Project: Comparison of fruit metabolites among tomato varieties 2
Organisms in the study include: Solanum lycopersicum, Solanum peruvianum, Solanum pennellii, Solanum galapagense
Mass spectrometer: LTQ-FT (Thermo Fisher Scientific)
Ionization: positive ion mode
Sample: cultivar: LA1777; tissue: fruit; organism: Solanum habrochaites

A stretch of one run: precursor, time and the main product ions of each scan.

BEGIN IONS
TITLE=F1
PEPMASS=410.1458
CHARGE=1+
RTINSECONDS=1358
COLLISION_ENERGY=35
186.1412 57
204.2225 212
374.1251 31
392.1589 999
END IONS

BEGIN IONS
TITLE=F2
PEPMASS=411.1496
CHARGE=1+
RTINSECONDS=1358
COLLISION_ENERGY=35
204.1519 83
205.1001 114
393.1461 999
END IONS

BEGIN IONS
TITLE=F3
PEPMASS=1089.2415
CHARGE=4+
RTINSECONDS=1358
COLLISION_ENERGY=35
1048.0095 127
1052.2515 225
1053.9720 130
1056.3860 171
1061.0532 255
1365.2198 156
1370.6510 237
1376.5620 403
1408.3929 278
1414.2594 999
END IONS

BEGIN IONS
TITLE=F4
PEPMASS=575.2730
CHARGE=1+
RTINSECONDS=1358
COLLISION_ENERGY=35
233.0507 752
383.1500 203
393.7838 467
413.1138 622
473.4477 347
494.7818 217
545.8940 200
556.5644 335
557.2382 999
565.8637 182
END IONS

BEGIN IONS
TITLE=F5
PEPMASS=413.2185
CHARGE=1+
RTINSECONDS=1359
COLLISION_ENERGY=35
187.2165 35
204.0821 49
205.1902 97
206.1709 46
207.0801 36
345.0153 39
377.1259 34
393.2911 90
395.1469 999
END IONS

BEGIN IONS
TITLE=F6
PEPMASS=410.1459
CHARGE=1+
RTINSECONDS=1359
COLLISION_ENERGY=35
186.0974 48
204.1198 202
392.1011 999
END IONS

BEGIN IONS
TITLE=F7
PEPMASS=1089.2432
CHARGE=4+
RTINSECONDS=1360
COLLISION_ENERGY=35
1049.4900 96
1052.1379 119
1053.7931 115
1056.7068 198
1061.0038 243
1364.9259 196
1370.8687 87
1376.5731 554
1408.4624 400
1414.2167 999
END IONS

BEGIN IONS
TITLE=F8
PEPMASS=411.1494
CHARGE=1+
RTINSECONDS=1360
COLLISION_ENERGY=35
187.1956 30
204.1550 64
205.1125 124
393.1530 999
END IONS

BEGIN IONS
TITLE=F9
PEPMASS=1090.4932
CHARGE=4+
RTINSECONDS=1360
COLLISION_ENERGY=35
1050.1865 87
1052.6222 147
1054.3441 173
1056.9890 353
1061.3844 285
1371.4984 198
1377.0936 452
1409.1266 289
1414.3041 142
1415.0226 999
END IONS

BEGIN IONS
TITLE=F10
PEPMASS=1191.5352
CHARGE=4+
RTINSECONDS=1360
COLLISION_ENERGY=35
782.3204 159
992.4309 347
1025.3577 392
1045.6700 180
1052.2571 999
1060.8901 281
1084.7572 489
1173.6074 222
1505.9241 638
1549.5376 561
END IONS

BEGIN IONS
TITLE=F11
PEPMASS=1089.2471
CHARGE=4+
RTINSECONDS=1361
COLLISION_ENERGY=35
1048.1155 101
1049.6948 126
1052.1855 258
1054.1023 193
1056.6506 190
1061.0398 313
1370.9087 214
1376.4905 398
1408.3727 243
1414.3197 999
END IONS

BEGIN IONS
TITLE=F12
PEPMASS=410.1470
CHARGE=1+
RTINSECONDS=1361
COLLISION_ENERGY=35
186.1813 54
204.0869 203
392.1225 999
END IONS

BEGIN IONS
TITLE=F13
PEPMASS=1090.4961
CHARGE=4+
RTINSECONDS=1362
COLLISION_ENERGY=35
1052.6721 183
1054.5796 218
1056.8531 422
1061.2612 476
1371.5714 219
1376.8024 283
1377.4463 265
1408.8749 441
1414.4111 559
1415.0989 999
END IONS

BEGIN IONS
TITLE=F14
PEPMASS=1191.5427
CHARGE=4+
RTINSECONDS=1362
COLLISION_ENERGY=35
488.3825 264
685.6215 407
955.4821 322
963.5204 500
1057.7998 272
1066.4396 569
1147.6444 396
1163.6096 313
1178.2483 825
1505.5062 999
END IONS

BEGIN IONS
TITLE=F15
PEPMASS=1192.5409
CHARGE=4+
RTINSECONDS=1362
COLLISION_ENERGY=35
380.9528 79
558.1572 291
736.4497 182
855.7040 75
868.7284 241
1031.3970 118
1039.3403 200
1152.0521 999
1249.6063 94
1888.9001 186
END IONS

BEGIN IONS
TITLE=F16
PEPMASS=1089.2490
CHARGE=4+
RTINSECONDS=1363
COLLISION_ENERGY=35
1052.6147 139
1053.9257 207
1056.6528 270
1061.0227 254
1359.4366 221
1370.8368 263
1376.3469 203
1376.9607 180
1408.1818 130
1414.2472 999
END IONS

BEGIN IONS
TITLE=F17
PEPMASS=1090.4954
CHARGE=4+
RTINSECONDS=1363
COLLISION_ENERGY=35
1044.1743 71
1050.2604 88
1054.5664 76
1057.1401 173
1061.3329 175
1339.5590 75
1376.8434 487
1408.8666 239
1414.7788 999
1415.7063 82
END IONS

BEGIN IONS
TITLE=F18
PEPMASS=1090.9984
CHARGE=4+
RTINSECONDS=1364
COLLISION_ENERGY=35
1050.2107 144
1054.5522 167
1057.3066 300
1061.6523 321
1372.0443 131
1377.0424 141
1377.6464 313
1408.9283 158
1415.1205 999
1416.0151 168
END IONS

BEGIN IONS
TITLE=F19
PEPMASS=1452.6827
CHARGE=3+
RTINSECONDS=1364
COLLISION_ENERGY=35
1352.7034 103
1370.0127 179
1375.9971 113
1396.5233 96
1399.0544 206
1401.7334 128
1402.6814 95
1407.8878 315
1408.6425 201
1414.0253 999
END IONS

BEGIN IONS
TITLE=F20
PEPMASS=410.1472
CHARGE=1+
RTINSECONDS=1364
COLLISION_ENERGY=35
186.1832 56
204.0875 228
342.0992 54
374.1325 61
392.1279 999
END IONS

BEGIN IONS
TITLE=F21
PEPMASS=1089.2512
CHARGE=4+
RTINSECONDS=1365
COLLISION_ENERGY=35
1049.5974 138
1052.0520 162
1054.1201 217
1056.6307 322
1060.9082 399
1353.7954 118
1376.3939 658
1408.2909 234
1413.7501 381
1414.4152 999
END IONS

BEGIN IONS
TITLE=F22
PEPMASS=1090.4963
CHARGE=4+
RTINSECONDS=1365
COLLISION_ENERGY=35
1049.7772 192
1054.3936 187
1057.0269 443
1061.4697 450
1371.0475 178
1376.7616 443
1377.4545 209
1408.6960 282
1414.4545 635
1415.1014 999
END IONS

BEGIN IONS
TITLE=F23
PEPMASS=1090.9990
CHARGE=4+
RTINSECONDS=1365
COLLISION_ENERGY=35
1050.3926 117
1052.8564 266
1054.5753 133
1057.3125 388
1061.7380 327
1371.5641 162
1377.3026 492
1409.2223 241
1415.0995 999
1415.8690 278
END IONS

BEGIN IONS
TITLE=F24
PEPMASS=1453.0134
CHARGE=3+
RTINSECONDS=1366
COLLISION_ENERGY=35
1370.6096 206
1376.8252 223
1399.1075 269
1402.2479 222
1402.9403 312
1404.7393 190
1407.9530 317
1408.5912 605
1413.9558 999
1414.6272 599
END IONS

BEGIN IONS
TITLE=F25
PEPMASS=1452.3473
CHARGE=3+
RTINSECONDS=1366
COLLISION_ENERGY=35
1347.0681 79
1370.5686 147
1375.8949 184
1392.8124 95
1396.2797 89
1398.6985 122
1402.1237 327
1404.6362 146
1408.0579 526
1413.9034 999
END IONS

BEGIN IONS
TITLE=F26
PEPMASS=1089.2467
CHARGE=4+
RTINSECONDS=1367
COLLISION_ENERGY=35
1052.0719 91
1053.9988 145
1056.4629 299
1060.8527 254
1359.2786 111
1370.4517 161
1376.4938 526
1408.1222 114
1408.7572 223
1414.2294 999
END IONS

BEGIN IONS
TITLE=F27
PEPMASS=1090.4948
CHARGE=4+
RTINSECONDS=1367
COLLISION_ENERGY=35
1050.2662 127
1054.5389 170
1057.0807 270
1061.4957 289
1370.9430 109
1371.7994 129
1376.8677 265
1377.5531 148
1409.0273 155
1415.0674 999
END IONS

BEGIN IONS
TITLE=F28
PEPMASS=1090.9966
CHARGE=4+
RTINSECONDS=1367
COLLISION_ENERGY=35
1050.1249 150
1054.5103 262
1057.2925 356
1061.4912 282
1062.1993 170
1371.7352 222
1377.5542 531
1409.6075 230
1414.9894 999
1415.8494 374
END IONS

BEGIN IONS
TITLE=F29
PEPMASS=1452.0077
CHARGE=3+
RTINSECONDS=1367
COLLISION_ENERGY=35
1365.0635 95
1376.1178 103
1393.1462 199
1398.6195 258
1401.9675 92
1402.8130 84
1404.6802 150
1407.9570 569
1408.6379 160
1414.0745 999
END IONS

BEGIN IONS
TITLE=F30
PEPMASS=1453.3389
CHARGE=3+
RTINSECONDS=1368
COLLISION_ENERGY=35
1327.6753 118
1338.9724 115
1376.6316 111
1393.2566 100
1396.8416 143
1399.4412 186
1402.5721 224
1408.5122 482
1409.1309 224
1414.5192 999
END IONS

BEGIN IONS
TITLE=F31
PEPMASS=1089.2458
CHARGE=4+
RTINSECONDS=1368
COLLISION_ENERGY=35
1049.7343 151
1054.0531 227
1056.6892 271
1061.0701 188
1359.7317 108
1370.8558 270
1376.5427 286
1402.5797 160
1408.5223 265
1414.2970 999
END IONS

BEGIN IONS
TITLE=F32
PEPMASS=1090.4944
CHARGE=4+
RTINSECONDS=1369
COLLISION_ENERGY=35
1052.4147 214
1054.3105 220
1056.9777 461
1061.3174 318
1371.3273 260
1376.7517 311
1377.3700 623
1408.9235 364
1414.4288 696
1415.0674 999
END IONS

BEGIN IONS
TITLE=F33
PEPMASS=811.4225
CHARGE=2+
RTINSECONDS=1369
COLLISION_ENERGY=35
666.2906 163
680.2230 529
680.9741 147
722.7950 113
736.7598 999
737.5732 326
788.4058 158
793.5852 110
1165.5720 190
1222.5037 114
END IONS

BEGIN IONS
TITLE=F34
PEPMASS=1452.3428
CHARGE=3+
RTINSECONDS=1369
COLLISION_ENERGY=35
1364.4677 124
1370.5219 107
1376.2312 222
1399.0327 121
1402.6251 129
1404.7200 154
1407.9595 490
1408.6515 145
1413.4352 211
1414.1683 999
END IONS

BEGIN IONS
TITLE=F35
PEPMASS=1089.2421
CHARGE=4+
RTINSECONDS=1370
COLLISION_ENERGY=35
1052.2881 162
1053.9147 181
1056.6001 129
1061.0037 269
1371.0601 107
1376.1843 126
1376.7941 245
1408.2772 251
1414.2643 999
1415.1085 107
END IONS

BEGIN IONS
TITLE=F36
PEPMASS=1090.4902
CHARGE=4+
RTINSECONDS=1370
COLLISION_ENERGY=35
1050.0359 332
1052.7441 235
1057.0953 518
1061.5273 480
1371.4535 289
1376.8594 274
1377.5143 293
1409.0927 434
1414.5515 999
1415.2504 556
END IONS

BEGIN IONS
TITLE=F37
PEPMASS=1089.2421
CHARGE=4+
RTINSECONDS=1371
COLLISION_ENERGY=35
1028.0125 87
1032.2672 90
1053.4739 132
1056.3723 123
1060.6415 134
1359.3253 83
1370.6987 84
1376.0787 474
1407.9199 248
1413.8094 999
END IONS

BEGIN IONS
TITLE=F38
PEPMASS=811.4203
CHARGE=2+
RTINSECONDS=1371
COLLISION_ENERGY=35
666.2204 89
666.9854 65
680.2505 436
681.0291 118
722.9921 162
736.9449 999
788.3044 125
789.0163 93
793.6658 88
1165.5100 147
END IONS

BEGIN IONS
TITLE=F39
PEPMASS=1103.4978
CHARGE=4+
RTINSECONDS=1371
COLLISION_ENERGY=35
1059.4160 81
1063.8949 96
1066.2310 108
1070.6528 310
1075.1191 421
1383.9852 85
1389.3279 142
1395.4064 480
1427.3551 276
1433.0513 999
END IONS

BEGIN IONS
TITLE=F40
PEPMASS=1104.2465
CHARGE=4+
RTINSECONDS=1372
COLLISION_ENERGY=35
1059.5663 147
1066.6005 306
1068.3132 172
1070.8181 521
1075.3687 424
1390.2645 157
1395.7881 564
1427.6215 168
1433.0536 433
1433.7175 999
END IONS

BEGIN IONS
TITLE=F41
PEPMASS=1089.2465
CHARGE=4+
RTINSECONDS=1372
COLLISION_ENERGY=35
1049.7002 92
1054.1755 120
1056.5739 156
1057.2017 98
1061.0212 217
1365.2745 113
1370.5695 200
1376.4677 470
1408.1826 178
1414.2036 999
END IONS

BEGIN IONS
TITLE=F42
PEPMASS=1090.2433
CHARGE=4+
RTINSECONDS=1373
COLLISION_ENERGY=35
1049.9404 259
1052.5757 238
1056.7280 440
1061.4902 330
1371.3964 247
1376.8068 388
1377.4575 231
1408.9910 307
1414.2993 266
1414.9009 999
END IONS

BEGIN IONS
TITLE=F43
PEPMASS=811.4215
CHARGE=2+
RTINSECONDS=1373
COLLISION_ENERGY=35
666.4769 134
680.2715 480
681.1229 174
722.9155 192
736.7884 999
737.4794 339
788.5118 226
1066.4702 73
1164.4753 78
1165.5183 198
END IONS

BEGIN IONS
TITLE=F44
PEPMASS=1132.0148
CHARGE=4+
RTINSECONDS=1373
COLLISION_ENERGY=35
1070.8445 268
1094.7045 257
1096.3352 273
1098.9656 440
1103.5088 649
1427.4757 332
1432.9969 650
1433.6969 428
1465.5728 434
1470.9115 999
END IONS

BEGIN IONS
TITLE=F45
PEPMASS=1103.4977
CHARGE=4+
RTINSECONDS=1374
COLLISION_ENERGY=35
1059.2522 92
1063.7736 179
1066.4314 224
1070.9087 199
1075.0868 313
1389.4459 196
1395.0935 168
1395.7089 226
1427.2942 263
1433.1373 999
END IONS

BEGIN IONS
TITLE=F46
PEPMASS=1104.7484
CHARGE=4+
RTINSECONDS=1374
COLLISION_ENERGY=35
1059.8192 105
1064.3525 135
1066.8777 173
1071.2178 381
1075.6543 262
1390.1705 82
1395.8784 183
1396.4941 136
1427.6622 143
1433.8080 999
END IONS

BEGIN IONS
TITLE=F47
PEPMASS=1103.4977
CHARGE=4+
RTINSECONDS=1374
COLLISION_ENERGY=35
1046.7878 134
1063.7711 202
1067.6592 290
1070.6365 483
1074.7115 274
1378.0841 168
1394.9288 475
1421.1404 181
1427.0803 413
1432.7474 999
END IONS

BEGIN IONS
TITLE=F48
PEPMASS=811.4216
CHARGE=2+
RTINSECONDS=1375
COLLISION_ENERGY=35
666.2659 167
680.2109 511
681.0456 152
722.7462 103
736.7393 999
737.4376 441
788.3834 189
793.6216 98
1164.6752 97
1165.5339 162
END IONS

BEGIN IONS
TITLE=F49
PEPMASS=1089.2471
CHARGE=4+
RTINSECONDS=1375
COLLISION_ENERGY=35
1052.0336 156
1053.8611 180
1056.5640 503
1060.9265 511
1364.3269 150
1370.8308 232
1376.5150 504
1408.3022 254
1413.9847 999
1414.6395 477
END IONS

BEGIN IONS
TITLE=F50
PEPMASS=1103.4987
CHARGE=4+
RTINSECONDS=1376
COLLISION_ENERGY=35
1038.1671 129
1066.2509 119
1070.8453 366
1075.2206 426
1384.5055 117
1389.7904 161
1395.4662 500
1427.0480 189
1432.7728 296
1433.4648 999
END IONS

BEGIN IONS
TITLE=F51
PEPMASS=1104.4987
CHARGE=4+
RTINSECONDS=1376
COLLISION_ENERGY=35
1042.9811 124
1062.4399 130
1066.6943 178
1071.1051 556
1075.4227 291
1390.0759 288
1395.6866 480
1427.7035 191
1433.3633 999
1434.0251 602
END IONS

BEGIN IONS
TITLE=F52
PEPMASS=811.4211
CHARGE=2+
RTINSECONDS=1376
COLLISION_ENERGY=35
666.2441 146
680.2106 510
681.0174 151
722.8392 169
736.7562 999
737.4615 297
788.5070 217
1066.3948 84
1165.4899 201
1222.5709 100
END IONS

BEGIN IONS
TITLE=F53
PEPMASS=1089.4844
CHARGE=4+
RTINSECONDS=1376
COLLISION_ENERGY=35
1047.5621 148
1049.5543 185
1052.2705 146
1056.4763 226
1060.8477 221
1364.9087 180
1375.9686 162
1376.7290 285
1408.8990 147
1414.1791 999
END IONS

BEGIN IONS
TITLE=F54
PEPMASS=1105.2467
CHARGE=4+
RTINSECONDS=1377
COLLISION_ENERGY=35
1060.2924 86
1064.5845 110
1067.2358 197
1069.0643 98
1071.6238 335
1076.0435 261
1390.5831 142
1396.4846 351
1428.3363 196
1434.2653 999
END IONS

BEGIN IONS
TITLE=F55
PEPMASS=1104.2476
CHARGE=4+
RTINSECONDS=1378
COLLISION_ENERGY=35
1063.7542 120
1066.6833 270
1068.2378 157
1070.9963 577
1075.3179 408
1384.1890 133
1389.6575 145
1395.6654 451
1432.9365 277
1433.5470 999
END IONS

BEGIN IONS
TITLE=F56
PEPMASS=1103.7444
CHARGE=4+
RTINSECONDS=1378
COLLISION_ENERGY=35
1059.1852 94
1063.6553 152
1066.1759 113
1070.5657 377
1074.8958 345
1383.7053 95
1389.5441 103
1395.1956 363
1427.1644 188
1432.8605 999
END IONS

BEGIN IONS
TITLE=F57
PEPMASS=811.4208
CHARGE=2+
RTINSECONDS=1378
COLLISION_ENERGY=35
666.2588 127
680.3079 577
681.0587 111
722.9435 193
736.4515 195
737.0959 999
788.3139 177
793.5825 106
1164.6178 89
1165.5587 170
END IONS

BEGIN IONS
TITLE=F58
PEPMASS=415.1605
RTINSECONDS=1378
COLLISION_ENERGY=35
232.7345 163
254.2124 157
283.7709 241
324.0996 230
347.0173 186
364.9257 157
379.2139 221
392.0684 159
396.3275 999
406.7367 579
END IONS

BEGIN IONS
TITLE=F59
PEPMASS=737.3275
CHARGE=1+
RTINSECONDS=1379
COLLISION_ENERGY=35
379.1284 515
465.4200 398
575.1940 436
591.4338 764
617.4653 999
640.0670 384
701.3920 510
719.3463 743
720.3765 346
722.7471 968
END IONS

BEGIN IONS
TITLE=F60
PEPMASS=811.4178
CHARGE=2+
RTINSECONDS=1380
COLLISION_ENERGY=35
666.4512 169
680.2402 423
681.0651 154
722.7532 107
736.7641 999
737.4991 309
788.5187 280
793.5420 96
1165.5339 195
1222.5759 91
END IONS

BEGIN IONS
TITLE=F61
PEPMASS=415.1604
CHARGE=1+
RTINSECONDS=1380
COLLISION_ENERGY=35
198.7616 564
241.1400 295
283.7055 259
345.8645 353
346.8963 346
396.3738 999
397.1939 831
404.1254 390
406.7248 942
411.4098 277
END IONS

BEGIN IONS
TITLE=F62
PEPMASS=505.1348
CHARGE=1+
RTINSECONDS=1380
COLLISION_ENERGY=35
165.0958 528
179.0077 999
189.1300 76
231.1478 58
273.1913 57
342.3741 80
343.0478 323
451.0134 83
469.0489 333
487.0878 552
END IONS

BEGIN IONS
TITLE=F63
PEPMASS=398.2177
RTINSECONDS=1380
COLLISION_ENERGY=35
298.6740 271
301.9475 345
307.2344 471
317.1338 348
351.3267 258
355.4404 329
366.2498 999
367.0548 700
370.0692 298
379.9108 666
END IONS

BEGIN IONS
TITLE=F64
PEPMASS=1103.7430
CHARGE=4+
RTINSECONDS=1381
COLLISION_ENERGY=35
666.3081 199
667.3074 168
1045.3063 138
1066.3143 112
1070.6115 226
1075.1775 254
1085.5173 109
1395.3126 350
1427.2449 230
1433.1261 999
END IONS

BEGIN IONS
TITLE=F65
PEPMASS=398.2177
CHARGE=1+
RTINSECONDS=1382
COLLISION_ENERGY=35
296.9630 338
302.0749 232
307.7065 302
355.1358 530
366.2632 713
367.3955 415
370.0153 318
380.2051 999
381.1017 184
385.9605 465
END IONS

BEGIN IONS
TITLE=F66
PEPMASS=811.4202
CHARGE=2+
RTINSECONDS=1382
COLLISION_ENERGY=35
666.4959 108
680.2742 377
681.0622 132
723.0740 111
736.9280 999
788.5477 207
793.6246 70
1164.5452 58
1165.5083 141
1222.4354 58
END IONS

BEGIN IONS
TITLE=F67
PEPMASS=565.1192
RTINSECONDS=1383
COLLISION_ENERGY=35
317.0945 999
END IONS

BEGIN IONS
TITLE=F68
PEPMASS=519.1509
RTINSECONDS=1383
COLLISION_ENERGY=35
179.1460 999
203.1946 168
287.1879 77
458.5401 77
459.5037 100
464.9490 115
473.2274 74
481.1206 71
483.1127 407
501.0790 717
END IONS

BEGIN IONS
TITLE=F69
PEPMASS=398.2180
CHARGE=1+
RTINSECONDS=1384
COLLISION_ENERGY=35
164.0551 278
236.2589 296
298.1953 292
307.1380 356
308.1833 297
366.3762 433
370.8040 347
372.8790 232
380.2428 999
381.2470 287
END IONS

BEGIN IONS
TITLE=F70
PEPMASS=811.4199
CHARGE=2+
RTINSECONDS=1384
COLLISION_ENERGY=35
666.3622 142
680.2776 472
681.0610 99
722.8151 95
728.1882 67
736.9137 999
788.2864 159
793.6570 102
1165.4868 150
1222.5347 83
END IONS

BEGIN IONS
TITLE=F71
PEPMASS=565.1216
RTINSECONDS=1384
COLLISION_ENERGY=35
317.1146 999
END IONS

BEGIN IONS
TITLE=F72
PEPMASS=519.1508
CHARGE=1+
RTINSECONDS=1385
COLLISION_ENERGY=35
179.0632 661
339.1984 199
356.6516 280
398.9933 197
413.3301 204
428.9464 179
437.9252 213
483.1951 495
501.2314 999
504.1213 529
END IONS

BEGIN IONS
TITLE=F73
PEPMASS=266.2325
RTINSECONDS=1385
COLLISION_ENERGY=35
151.1545 172
166.0797 125
168.1532 255
173.9432 84
202.0887 526
203.2022 82
235.1537 46
238.0202 999
239.0842 46
249.2088 48
END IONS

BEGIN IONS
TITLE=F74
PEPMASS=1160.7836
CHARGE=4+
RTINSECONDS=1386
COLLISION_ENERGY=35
1127.6721 147
1131.5806 149
1132.2198 164
1433.2845 160
1465.7180 210
1470.8025 128
1471.6130 999
1503.1505 130
1508.8458 409
1509.4822 147
END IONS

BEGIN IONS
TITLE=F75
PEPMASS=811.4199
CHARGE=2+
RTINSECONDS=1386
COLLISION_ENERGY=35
666.2573 136
679.9080 135
680.5263 413
722.9907 162
736.3270 141
737.0080 999
788.5776 180
793.5801 101
1066.4169 64
1165.4108 210
END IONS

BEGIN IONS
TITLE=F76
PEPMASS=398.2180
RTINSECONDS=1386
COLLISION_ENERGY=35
236.2463 604
300.2415 320
306.9887 223
337.3761 198
352.1980 441
366.3426 689
367.4256 281
370.3886 230
380.1927 999
383.1929 364
END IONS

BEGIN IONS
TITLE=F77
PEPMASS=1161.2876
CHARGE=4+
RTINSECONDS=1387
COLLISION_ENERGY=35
1104.0757 189
1127.9016 288
1132.3302 441
1433.7266 328
1465.3365 150
1466.1779 216
1471.6493 999
1472.3671 818
1509.0219 504
1509.6263 216
END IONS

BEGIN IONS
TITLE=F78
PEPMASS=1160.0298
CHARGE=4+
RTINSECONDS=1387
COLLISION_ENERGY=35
1098.8824 247
1102.9360 225
1124.6230 240
1131.3796 999
1432.6832 213
1459.6274 189
1464.8499 192
1470.3524 515
1471.0160 955
1508.1389 824
END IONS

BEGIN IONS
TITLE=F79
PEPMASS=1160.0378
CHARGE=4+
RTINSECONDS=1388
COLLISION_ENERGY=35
1127.3408 290
1131.7435 207
1427.4929 170
1433.0388 564
1465.4012 261
1470.9523 677
1471.6918 999
1496.7018 139
1503.0209 284
1508.6045 838
END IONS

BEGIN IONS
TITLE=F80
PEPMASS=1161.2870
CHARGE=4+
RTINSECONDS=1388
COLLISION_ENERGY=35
1125.1407 101
1127.8119 186
1132.0947 315
1433.6741 279
1465.5748 126
1471.2106 179
1472.0762 999
1503.6553 132
1508.9111 204
1509.5970 294
END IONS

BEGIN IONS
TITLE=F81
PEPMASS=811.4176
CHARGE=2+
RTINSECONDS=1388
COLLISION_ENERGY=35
666.2341 130
680.2259 438
680.9891 147
722.7921 119
736.7836 999
737.4559 338
788.5665 196
793.6887 109
1164.5059 82
1165.4814 195
END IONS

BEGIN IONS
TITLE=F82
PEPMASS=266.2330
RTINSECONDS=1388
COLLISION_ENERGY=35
166.0741 115
168.0526 74
174.0738 56
201.9258 638
222.9673 43
234.8890 36
238.0474 999
238.9640 65
248.2007 33
258.2279 32
END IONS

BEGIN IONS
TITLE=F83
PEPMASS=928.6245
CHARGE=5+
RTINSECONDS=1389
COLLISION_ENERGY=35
902.0838 77
905.6770 106
1098.6486 132
1103.2542 474
1123.0525 151
1127.2268 437
1128.0126 78
1131.1333 306
1131.7648 999
1470.7810 161
END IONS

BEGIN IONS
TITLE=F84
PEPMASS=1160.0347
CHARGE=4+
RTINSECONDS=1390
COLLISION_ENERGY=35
1127.5393 221
1131.9258 315
1395.5490 98
1427.7069 130
1433.2876 324
1465.4233 158
1471.5176 999
1472.3383 72
1502.9763 76
1508.8634 604
END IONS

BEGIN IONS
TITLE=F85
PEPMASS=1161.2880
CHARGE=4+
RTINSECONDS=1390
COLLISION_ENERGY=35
1127.7983 165
1132.2053 209
1427.4795 105
1433.4436 137
1466.1511 107
1471.3224 226
1472.1251 999
1503.5455 115
1509.2377 398
1510.0100 139
END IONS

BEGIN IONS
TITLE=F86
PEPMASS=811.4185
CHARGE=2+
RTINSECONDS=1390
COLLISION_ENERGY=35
666.2137 107
680.2293 467
681.0105 134
722.8070 114
736.7953 999
737.4589 349
788.3363 138
793.5784 119
1164.6620 94
1165.5306 190
END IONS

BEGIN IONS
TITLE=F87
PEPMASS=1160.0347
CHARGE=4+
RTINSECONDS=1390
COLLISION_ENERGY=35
1098.1213 152
1102.8804 264
1126.9873 317
1131.3300 782
1432.9028 580
1465.3650 274
1470.5601 671
1471.2518 580
1502.6962 517
1508.4288 999
END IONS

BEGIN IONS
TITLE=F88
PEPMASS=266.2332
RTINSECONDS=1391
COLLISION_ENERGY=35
165.9849 109
176.1221 72
178.0439 87
202.0213 628
220.1186 123
237.9679 999
248.1445 107
249.1593 310
256.9939 78
257.7964 72
END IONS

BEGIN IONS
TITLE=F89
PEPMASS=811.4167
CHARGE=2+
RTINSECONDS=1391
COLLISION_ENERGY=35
666.1978 163
680.1960 521
681.0115 123
722.7700 132
727.9957 71
736.3003 320
736.9918 999
788.2067 201
1164.4978 123
1165.5226 168
END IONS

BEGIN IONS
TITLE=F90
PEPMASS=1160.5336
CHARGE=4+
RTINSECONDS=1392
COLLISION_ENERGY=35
1127.3887 170
1131.7695 613
1395.3829 148
1427.3557 215
1432.9972 197
1465.1459 260
1470.9442 700
1471.5911 999
1502.7220 198
1508.8400 552
END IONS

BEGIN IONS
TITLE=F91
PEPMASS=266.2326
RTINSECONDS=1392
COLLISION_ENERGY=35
166.0843 126
167.0044 65
168.0640 51
176.0586 150
178.0882 95
201.9952 655
220.0243 241
238.0089 999
248.0109 92
256.9376 88
END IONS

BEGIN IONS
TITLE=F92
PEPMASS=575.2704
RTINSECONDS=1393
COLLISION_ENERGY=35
200.8917 160
395.1519 211
413.0989 443
525.1165 176
531.1563 269
538.2703 168
547.2773 166
557.1049 999
557.9756 207
565.9815 164
END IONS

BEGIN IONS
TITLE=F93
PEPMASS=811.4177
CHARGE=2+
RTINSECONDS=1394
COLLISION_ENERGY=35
666.2834 104
680.2222 458
680.8931 112
722.8182 147
736.3126 132
737.0049 999
788.5281 231
793.6150 125
1164.4773 85
1165.4769 171
END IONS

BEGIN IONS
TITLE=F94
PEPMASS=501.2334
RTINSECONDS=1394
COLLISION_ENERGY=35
235.2169 669
300.9158 899
316.3095 451
318.2148 439
319.1804 575
441.0357 436
457.3099 999
465.2252 943
483.1579 719
492.3896 586
END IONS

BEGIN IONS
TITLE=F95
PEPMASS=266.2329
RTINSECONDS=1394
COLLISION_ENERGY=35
166.0484 80
167.1495 107
174.0285 100
176.0603 200
178.1756 210
202.0262 552
220.0553 395
238.0493 999
248.1568 84
249.2059 253
END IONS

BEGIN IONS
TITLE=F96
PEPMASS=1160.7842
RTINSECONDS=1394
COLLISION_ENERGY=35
1075.0319 288
1097.1969 177
1098.9242 312
1103.8330 249
1118.9398 190
1123.0072 376
1124.8496 392
1127.5215 999
1131.4202 560
1132.0610 687
END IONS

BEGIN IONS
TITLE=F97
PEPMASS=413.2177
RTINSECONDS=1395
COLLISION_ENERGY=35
251.0508 589
255.1719 140
300.2247 107
301.2434 230
308.1263 235
343.9516 267
345.0320 999
376.7755 298
381.3596 537
395.2660 908
END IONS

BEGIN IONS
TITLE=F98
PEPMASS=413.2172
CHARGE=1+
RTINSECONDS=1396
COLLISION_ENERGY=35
339.6880 247
343.8118 442
345.0401 999
357.2449 226
367.0665 316
381.3014 426
382.1805 249
382.9827 232
394.4155 456
395.2237 637
END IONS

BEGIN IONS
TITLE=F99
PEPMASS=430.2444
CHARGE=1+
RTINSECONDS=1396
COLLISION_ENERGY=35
145.0541 30
159.2015 96
187.2300 223
205.2115 74
215.1572 55
233.1457 999
268.0367 58
394.1930 216
394.8785 151
END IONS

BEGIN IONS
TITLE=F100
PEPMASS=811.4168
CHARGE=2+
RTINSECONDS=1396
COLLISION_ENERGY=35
666.3301 136
680.3752 479
722.9498 120
736.9416 999
788.3284 135
789.0468 94
793.6951 80
1066.4761 70
1165.5480 155
1222.5732 71
END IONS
